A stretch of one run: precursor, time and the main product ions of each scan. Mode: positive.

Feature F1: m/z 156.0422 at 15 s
high (> 40 %):
156.0420
mid (10–40 %):
74.0966 / 130.0629
low (≤ 10 %):
75.0998 / 96.9217 / 96.9685 / 98.9188 / 110.0712 / 112.0522 / 131.0664 / 140.1434

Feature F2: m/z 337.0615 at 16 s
high (> 40 %):
80.9479 / 82.9449 / 96.9217 / 337.0611
mid (10–40 %):
90.9766 / 98.9189 / 132.0033 / 135.0029 / 176.0655 / 203.0769 / 204.0243 / 221.0183 / 279.0553 / 280.0909
low (≤ 10 %):
104.1069 / 104.9922 / 138.0527 / 140.0683 / 146.0190 / 150.9767 / 160.0343 / 162.0500 / 164.0293 / 164.9303 / 175.0454 / 217.0559 / 221.0873 / 233.0506

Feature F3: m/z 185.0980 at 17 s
high (> 40 %):
84.9597 / 125.0210 / 175.0314
mid (10–40 %):
80.9479 / 98.9865 / 102.9702 / 116.9971 / 120.9808 / 126.0914 / 128.0706 / 135.0077 / 139.0392 / 143.9968 / 144.9937 / 163.0025 / 166.0260 / 168.1019
low (≤ 10 %):
56.9652 / 82.9451 / 101.9865 / 112.8958 / 119.9981 / 125.9878 / 126.0243 / 130.0339 / 148.0443 / 152.0285 / 166.0838

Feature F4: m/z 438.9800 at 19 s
high (> 40 %):
403.0074
mid (10–40 %):
154.9690 / 381.0241 / 404.0104
low (≤ 10 %):
62.9820 / 80.9479 / 82.9456 / 96.9216 / 112.8967 / 135.0028 / 150.9768 / 160.0603 / 162.0502 / 164.9301 / 171.9984 / 191.0430 / 199.9907 / 207.0139 / 222.8890 / 255.0364 / 258.9790 / 293.0973 / 323.0240 / 324.1075 / 335.0249 / 382.0254 / 405.0201

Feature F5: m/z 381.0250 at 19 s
high (> 40 %):
199.9908 / 203.0527 / 381.0254
mid (10–40 %):
62.9820 / 80.9479 / 82.9449 / 135.0029 / 162.0500 / 164.9301 / 255.0323 / 323.0195 / 337.0351
low (≤ 10 %):
96.9217 / 112.8956 / 132.0034 / 150.9767 / 191.0404 / 200.9942 / 204.0609 / 207.0143 / 212.9995 / 226.0060 / 234.0717 / 269.0476 / 309.0398 / 324.1025 / 335.0196 / 353.0301

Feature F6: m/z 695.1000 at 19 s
high (> 40 %):
315.0795 / 337.0613 / 359.0435
mid (10–40 %):
112.8955 / 204.0244 / 269.0478 / 360.0466 / 403.0072 / 695.0953
low (≤ 10 %):
96.9225 / 104.1078 / 114.8942 / 132.0049 / 138.0542 / 199.9907 / 203.0555 / 203.0770 / 247.0680 / 255.0368 / 257.0518 / 279.0550 / 287.0581 / 301.0379 / 316.0877 / 338.0652 / 353.0348 / 381.0298 / 404.0182

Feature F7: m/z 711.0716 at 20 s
high (> 40 %):
315.0787 / 337.0609 / 353.0355 / 375.0166
mid (10–40 %):
112.8970 / 316.0818 / 359.0442 / 376.0260 / 711.0724
low (≤ 10 %):
114.8943 / 132.0042 / 203.0554 / 203.0795 / 204.0102 / 204.0276 / 257.0768 / 279.0595 / 285.0255 / 302.1245 / 315.0443 / 331.0567 / 338.0691 / 354.0454 / 374.9705 / 377.0238 / 397.0007 / 403.0147 / 418.9889

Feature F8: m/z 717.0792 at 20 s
high (> 40 %):
315.0795 / 359.0431 / 381.0253
mid (10–40 %):
112.8970 / 199.9937 / 203.0797 / 269.0475 / 316.0878 / 337.0677 / 375.0202 / 403.0069 / 717.0884
low (≤ 10 %):
114.8946 / 132.0044 / 160.0366 / 203.0558 / 204.0266 / 255.0348 / 257.0766 / 287.0613 / 301.0421 / 315.0256 / 316.1404 / 323.0246 / 331.0581 / 353.0388 / 535.2680 / 584.0426

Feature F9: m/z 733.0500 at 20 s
high (> 40 %):
315.0789
mid (10–40 %):
112.8967 / 316.0860 / 337.0667 / 353.0408 / 359.0491 / 375.0222 / 396.9994 / 403.0142
low (≤ 10 %):
98.9189 / 104.1075 / 114.8937 / 138.0544 / 199.9922 / 203.0559 / 219.0538 / 226.0482 / 257.0779 / 269.0516 / 302.1223 / 316.1393 / 381.0279 / 418.9888

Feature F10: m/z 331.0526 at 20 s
high (> 40 %):
331.0529
mid (10–40 %):
243.0649 / 287.0541
low (≤ 10 %):
56.9652 / 96.9226 / 125.1087 / 142.0186 / 144.0348 / 164.0237 / 164.9322 / 170.9450 / 181.0659 / 197.0626 / 199.0785 / 201.0579 / 203.0553 / 211.0692 / 211.1085 / 217.0889 / 225.0546 / 228.9478 / 231.0682 / 261.0794 / 269.0444 / 287.0247 / 287.1229 / 288.0619 / 305.0645

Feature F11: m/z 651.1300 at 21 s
high (> 40 %):
315.0790 / 359.0435
mid (10–40 %):
316.0823
low (≤ 10 %):
138.0528 / 182.0423 / 199.9908 / 204.0244 / 255.0328 / 257.0471 / 257.0737 / 269.0478 / 287.0580 / 301.0369 / 317.0846 / 337.0600 / 360.0464

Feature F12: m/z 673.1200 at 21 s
high (> 40 %):
315.0787 / 337.0616 / 381.0255
mid (10–40 %):
199.9907 / 338.0640
low (≤ 10 %):
132.0045 / 138.0548 / 160.0616 / 175.0476 / 176.0683 / 192.0417 / 203.0800 / 204.0274 / 221.0905 / 247.0680 / 255.0352 / 269.0499 / 279.0598 / 315.0442 / 316.0883 / 316.1365 / 323.0240 / 331.0506 / 337.0039 / 353.0354 / 359.0493 / 380.9804 / 382.0287

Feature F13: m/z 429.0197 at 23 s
high (> 40 %):
287.0544 / 331.0436
mid (10–40 %):
225.0582 / 243.0650 / 305.0705 / 316.1417 / 332.0524
low (≤ 10 %):
70.0062 / 132.1031 / 149.0187 / 176.0675 / 192.0414 / 199.0782 / 248.0829 / 261.0792 / 268.0548 / 269.0470 / 286.0378

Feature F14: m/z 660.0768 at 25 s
high (> 40 %):
315.0786
mid (10–40 %):
316.0877 / 369.0043
low (≤ 10 %):
117.1279 / 132.1028 / 140.1198 / 164.9255 / 182.0439 / 196.0975 / 230.1419 / 258.1373 / 276.1474 / 317.0887 / 516.6313

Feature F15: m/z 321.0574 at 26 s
high (> 40 %):
142.9499 / 188.0542 / 203.0558 / 219.0591 / 278.1317
mid (10–40 %):
80.9486 / 82.9455 / 125.0182 / 142.9396 / 149.0199 / 188.1309 / 189.0195 / 210.0529 / 221.0355
low (≤ 10 %):
52.0794 / 116.9876 / 156.9346 / 160.0619 / 166.9640 / 174.9454

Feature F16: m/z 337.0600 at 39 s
high (> 40 %):
215.0865 / 337.0610
mid (10–40 %):
132.0041 / 141.9996 / 197.0766 / 203.0786 / 204.0240 / 267.0451 / 279.0587 / 311.0396
low (≤ 10 %):
70.0659 / 138.0538 / 153.9997 / 164.0311 / 172.0113 / 175.0481 / 178.0121 / 195.0265 / 217.0589 / 233.0525 / 241.0705 / 249.0368 / 268.0500 / 285.0579 / 312.0414 / 317.0565

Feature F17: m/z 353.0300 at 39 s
high (> 40 %):
353.0299
mid (10–40 %):
134.9990 / 197.0775 / 215.0897 / 251.0102 / 265.0504 / 267.0490 / 309.0393 / 311.0399
low (≤ 10 %):
96.9578 / 118.0250 / 180.1602 / 239.0703 / 247.0909 / 265.8097 / 337.0175

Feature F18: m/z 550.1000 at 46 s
high (> 40 %):
188.0707
mid (10–40 %):
146.0619 / 189.0764 / 205.0970
low (≤ 10 %):
112.1003 / 176.1837 / 265.0894 / 302.0216 / 336.9145 / 346.0143

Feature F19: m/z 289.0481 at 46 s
high (> 40 %):
261.0540
mid (10–40 %):
192.0360 / 217.0650 / 262.0569 / 279.0641
low (≤ 10 %):
56.9655 / 78.9184 / 84.9603 / 85.0291 / 131.0233 / 174.0249 / 206.0511 / 210.0452 / 215.0514 / 218.0703 / 222.0468 / 235.0782 / 261.0271 / 280.0714 / 289.0516

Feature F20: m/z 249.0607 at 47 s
high (> 40 %):
249.0605
mid (10–40 %):
203.9382 / 208.9468 / 226.9538
low (≤ 10 %):
116.0717 / 117.9889 / 185.9291

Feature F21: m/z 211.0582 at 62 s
high (> 40 %):
151.0775 / 193.0865 / 211.0575
mid (10–40 %):
56.9656 / 83.0220 / 84.9604 / 88.0758 / 151.0410 / 165.0928 / 193.9312
low (≤ 10 %):
99.0822 / 105.0714 / 114.0562 / 142.9830 / 205.9311

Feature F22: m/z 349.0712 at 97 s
high (> 40 %):
259.0746 / 277.0851
mid (10–40 %):
116.0032 / 134.0139 / 203.0844 / 206.0513 / 260.0824
low (≤ 10 %):
86.0884 / 92.1056 / 97.9920 / 128.1708 / 132.0862 / 134.0044 / 204.0899 / 218.0513 / 223.8779 / 232.0686 / 260.0591 / 321.0789

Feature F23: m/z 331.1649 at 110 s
high (> 40 %):
254.1171
mid (10–40 %):
224.1099 / 239.1173 / 255.1205 / 282.1163 / 299.1379 / 331.1637
low (≤ 10 %):
149.0611 / 157.0775 / 216.0429 / 226.0904 / 236.1095 / 239.0966 / 240.1042 / 240.1245 / 243.0672 / 253.1362 / 254.0863 / 268.0998 / 268.1362 / 281.1324 / 283.1186 / 287.0569 / 287.1419 / 296.1317 / 300.1443 / 314.1423 / 315.1376

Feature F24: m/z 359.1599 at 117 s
high (> 40 %):
282.1117
mid (10–40 %):
266.1212 / 267.1170 / 283.1193 / 285.1271 / 323.0574 / 359.1650
low (≤ 10 %):
80.9485 / 102.0916 / 103.0894 / 120.0820 / 146.1193 / 180.1207 / 261.9037 / 264.1039 / 286.1322 / 296.1287 / 310.1105 / 324.1242

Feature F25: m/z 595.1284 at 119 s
high (> 40 %):
317.0464
mid (10–40 %):
318.0541 / 485.3113
low (≤ 10 %):
92.1118 / 98.9079 / 109.0813 / 132.8322 / 199.1048 / 245.2395 / 262.9673 / 292.2601 / 319.0480 / 462.8906 / 486.3109 / 544.5707

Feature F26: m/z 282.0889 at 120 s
high (> 40 %):
124.0870 / 158.0066 / 206.0390
mid (10–40 %):
92.0494 / 108.0444 / 125.0906 / 205.0468 / 207.0426 / 282.0894
low (≤ 10 %):
68.0497 / 93.0527 / 94.0647 / 95.0603 / 109.0477 / 110.0492 / 110.0594 / 122.0712 / 126.0933 / 156.0106 / 157.0150 / 159.0099 / 176.0172 / 188.0284 / 204.0439 / 208.0426 / 213.1138 / 214.1171 / 215.1194

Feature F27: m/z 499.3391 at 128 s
high (> 40 %):
102.0913 / 198.1489
mid (10–40 %):
100.0755 / 199.1523 / 499.3375
low (≤ 10 %):
57.0715 / 81.0704 / 84.0810 / 103.0950 / 123.1181 / 128.1087 / 152.9042 / 356.3026 / 431.4017

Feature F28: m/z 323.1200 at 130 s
high (> 40 %):
323.1223
low (≤ 10 %):
82.9643 / 202.1094 / 223.9722 / 243.1507 / 265.9836

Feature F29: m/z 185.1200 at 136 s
high (> 40 %):
84.9597
mid (10–40 %):
55.9348 / 102.9702 / 105.9347 / 117.9797 / 120.9823 / 123.9455 / 128.9524 / 143.9969 / 162.0074 / 163.0024 / 163.9402 / 181.9510
low (≤ 10 %):
85.0285 / 88.0215 / 90.9477 / 91.0442 / 98.9866 / 114.9564 / 116.9725 / 116.9971 / 119.9766 / 125.9879 / 135.0077 / 135.9472 / 139.0410 / 146.9615 / 175.0314

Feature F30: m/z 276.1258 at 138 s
high (> 40 %):
213.9226
mid (10–40 %):
183.9121 / 201.9225 / 231.9328 / 236.9423 / 276.1257
low (≤ 10 %):
55.9352 / 58.9611 / 99.9876 / 123.1177 / 147.0180 / 154.1237 / 169.9353 / 203.9408 / 211.9307 / 234.9549 / 254.8906 / 254.9148 / 272.9240

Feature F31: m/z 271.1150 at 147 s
high (> 40 %):
271.1145

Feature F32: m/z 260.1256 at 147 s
high (> 40 %):
219.0990
mid (10–40 %):
220.1061
low (≤ 10 %):
56.9655 / 81.0705 / 83.1130 / 84.0450 / 84.9603 / 90.9772 / 95.0864 / 99.0813 / 116.0719 / 130.0515 / 144.0674 / 147.0782 / 172.9550 / 211.0308 / 221.0140 / 229.7619 / 237.1120 / 237.9114 / 257.0969

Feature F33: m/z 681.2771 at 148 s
high (> 40 %):
152.0705 / 285.1222 / 429.1655
mid (10–40 %):
224.1101 / 266.1205 / 267.1122 / 284.1280 / 286.1270 / 301.1583 / 411.1623 / 430.1694
low (≤ 10 %):
58.9274 / 101.0240 / 102.0556 / 153.0752 / 213.1058 / 225.1064 / 249.0897 / 268.1173 / 283.1469 / 287.1352 / 299.1412 / 319.1483 / 348.1263 / 376.1231 / 393.1465

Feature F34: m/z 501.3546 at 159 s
high (> 40 %):
102.0913
mid (10–40 %):
501.3537
low (≤ 10 %):
56.0503 / 59.9753 / 66.0219 / 72.0775 / 81.0704 / 84.0813 / 103.0954 / 118.0862 / 123.1184 / 124.1133 / 128.1077 / 131.9889 / 151.0347 / 211.9566 / 270.9633

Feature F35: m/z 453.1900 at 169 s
high (> 40 %):
453.1862
low (≤ 10 %):
132.0455 / 276.1631 / 285.1338 / 413.2728 / 417.2096 / 418.2177

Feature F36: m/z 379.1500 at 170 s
high (> 40 %):
379.1487
low (≤ 10 %):
62.0140 / 66.0961 / 135.8782 / 139.9540 / 304.9407

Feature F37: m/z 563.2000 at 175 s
high (> 40 %):
563.1992
mid (10–40 %):
89.0605 / 133.0876
low (≤ 10 %):
68.9034 / 69.9864 / 182.1073 / 383.9435 / 389.2385 / 492.3413 / 527.2318

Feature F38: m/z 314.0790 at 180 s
high (> 40 %):
108.0443 / 156.0767 / 158.0066 / 314.0794
mid (10–40 %):
92.0493 / 109.0477 / 156.0114 / 157.0147 / 157.0808 / 158.0816 / 159.0101 / 220.0179 / 245.1031
low (≤ 10 %):
65.0390 / 68.0497 / 93.0529 / 110.0500 / 110.0601 / 127.0502 / 154.0613 / 155.0688 / 173.0580 / 221.0218 / 230.0792 / 238.0298 / 246.1061 / 247.1081 / 255.1117

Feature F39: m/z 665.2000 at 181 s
high (> 40 %):
333.0619
mid (10–40 %):
334.0652 / 355.0449 / 355.1258
low (≤ 10 %):
60.0029 / 70.9266 / 184.0753 / 302.0148 / 305.1400 / 323.1063 / 333.0259 / 335.0630 / 394.4749 / 542.6375

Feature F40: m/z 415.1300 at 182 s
high (> 40 %):
415.1262
low (≤ 10 %):
58.9613 / 70.0155 / 73.0291 / 89.0601 / 181.0882 / 185.0996 / 198.8629 / 347.8635 / 359.8445 / 365.8734 / 375.8579 / 376.2989 / 379.1569 / 382.0895

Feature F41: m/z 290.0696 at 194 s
high (> 40 %):
201.0547 / 267.0533 / 285.0636
mid (10–40 %):
56.9652 / 202.0610 / 268.0569 / 286.0667
low (≤ 10 %):
81.0704 / 85.0290 / 115.0553 / 123.1177 / 143.0509 / 171.0453 / 173.0612 / 193.0884 / 198.9951 / 241.0753 / 242.0808 / 249.0463 / 252.0342 / 259.0889 / 267.0276 / 269.0630 / 270.0430 / 290.0729

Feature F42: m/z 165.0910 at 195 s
high (> 40 %):
84.9597 / 152.0412
mid (10–40 %):
56.9652 / 102.9702 / 120.0808 / 120.9809 / 143.0359 / 165.0909
low (≤ 10 %):
100.0245 / 103.0538 / 105.0698 / 107.0490 / 125.9863 / 134.0302 / 135.0803 / 136.0261 / 137.0358 / 138.0671 / 138.9912 / 141.9784 / 142.9669 / 143.9967 / 150.0681 / 151.0753 / 152.0826 / 161.0467

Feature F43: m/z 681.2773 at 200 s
high (> 40 %):
299.1375
mid (10–40 %):
152.0717 / 190.0881 / 205.1001 / 207.1155 / 299.1072 / 300.1440 / 429.1722 / 649.2599
low (≤ 10 %):
62.9835 / 77.0548 / 148.0774 / 162.0807 / 187.0886 / 300.1108 / 301.1204 / 365.6535 / 411.1567

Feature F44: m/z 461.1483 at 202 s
high (> 40 %):
415.1426
mid (10–40 %):
341.1053 / 416.1463
low (≤ 10 %):
81.0707 / 112.9919 / 123.1182 / 131.0031 / 149.0141 / 202.1088 / 225.0455 / 285.0826 / 342.1158 / 397.1376 / 415.0911 / 417.1518

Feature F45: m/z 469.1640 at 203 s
high (> 40 %):
469.1632
low (≤ 10 %):
59.0751 / 62.9296 / 74.0283 / 243.1553 / 283.7677

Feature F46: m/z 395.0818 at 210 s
high (> 40 %):
133.0649 / 282.0690 / 328.0744 / 372.0653
mid (10–40 %):
208.1281 / 210.1437 / 283.0775 / 296.0534 / 298.0682 / 300.0848 / 314.0588 / 373.0693 / 390.0821
low (≤ 10 %):
81.0706 / 123.1182 / 134.0695 / 143.0957 / 145.0517 / 202.1096 / 209.9990 / 284.0519 / 285.0610 / 286.0670 / 315.0659 / 329.0831 / 342.0600 / 354.0591 / 391.0831

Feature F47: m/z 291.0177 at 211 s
high (> 40 %):
133.0666 / 160.0603
mid (10–40 %):
55.9348 / 132.0658 / 134.0699 / 183.0139 / 194.0057 / 209.9970 / 224.0162 / 228.0095 / 268.0022 / 286.0124
low (≤ 10 %):
70.0659 / 86.0607 / 105.0708 / 114.0560 / 167.9884 / 178.9808 / 179.9892 / 223.9800 / 224.0401 / 225.0466 / 226.0484 / 228.2354 / 237.9950 / 243.0571 / 255.1614 / 269.0089

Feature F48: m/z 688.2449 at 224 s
high (> 40 %):
253.0742 / 271.0850 / 271.2047 / 297.0634 / 315.0743 / 395.0318
mid (10–40 %):
97.0656 / 184.0738 / 189.1295 / 253.1952 / 272.2123 / 377.0279 / 396.0404
low (≤ 10 %):
135.1178 / 145.1025 / 147.1187 / 159.1182 / 161.0978 / 161.1340 / 171.1183 / 175.1505 / 254.0803 / 254.2011 / 279.0540 / 316.0818 / 397.0381 / 413.0461 / 680.4202

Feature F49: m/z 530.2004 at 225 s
high (> 40 %):
172.9428 / 443.1409
mid (10–40 %):
154.9321 / 190.9533 / 195.9588 / 213.9690 / 407.1281 / 425.1300 / 426.1340 / 444.1443
low (≤ 10 %):
56.9655 / 136.9236 / 218.9774 / 327.1619 / 328.1678 / 345.1725 / 346.1815 / 363.1832 / 408.1264 / 427.1370 / 443.0840 / 445.1419 / 448.1549 / 461.1566 / 466.1636 / 467.1669 / 484.1759 / 485.1779

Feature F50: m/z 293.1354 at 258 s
high (> 40 %):
132.0656 / 160.0603
low (≤ 10 %):
58.0656 / 90.9768 / 93.0005 / 100.9850 / 115.9644 / 123.0813 / 136.0096 / 154.0194 / 161.0650

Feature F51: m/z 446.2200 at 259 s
high (> 40 %):
133.0648
mid (10–40 %):
69.0338 / 119.0855 / 147.0650
low (≤ 10 %):
57.0343 / 81.0339 / 81.0705 / 83.0496 / 85.0291 / 91.0395 / 95.0863 / 109.0281 / 111.0449 / 120.0896 / 123.1174 / 124.0174 / 129.0560 / 134.0686 / 135.0817 / 149.0607 / 165.0942 / 279.1233 / 329.0359 / 426.3241 / 427.3262

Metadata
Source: Homo sapiens
MS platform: Q Exactive
Preparation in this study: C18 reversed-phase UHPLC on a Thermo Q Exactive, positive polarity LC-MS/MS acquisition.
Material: blood plasma
Method: C18 RP-UHPLC, positive mode, Q Exactive
Dataset: ONR HumanStudy
Tags: Sleep
Accession: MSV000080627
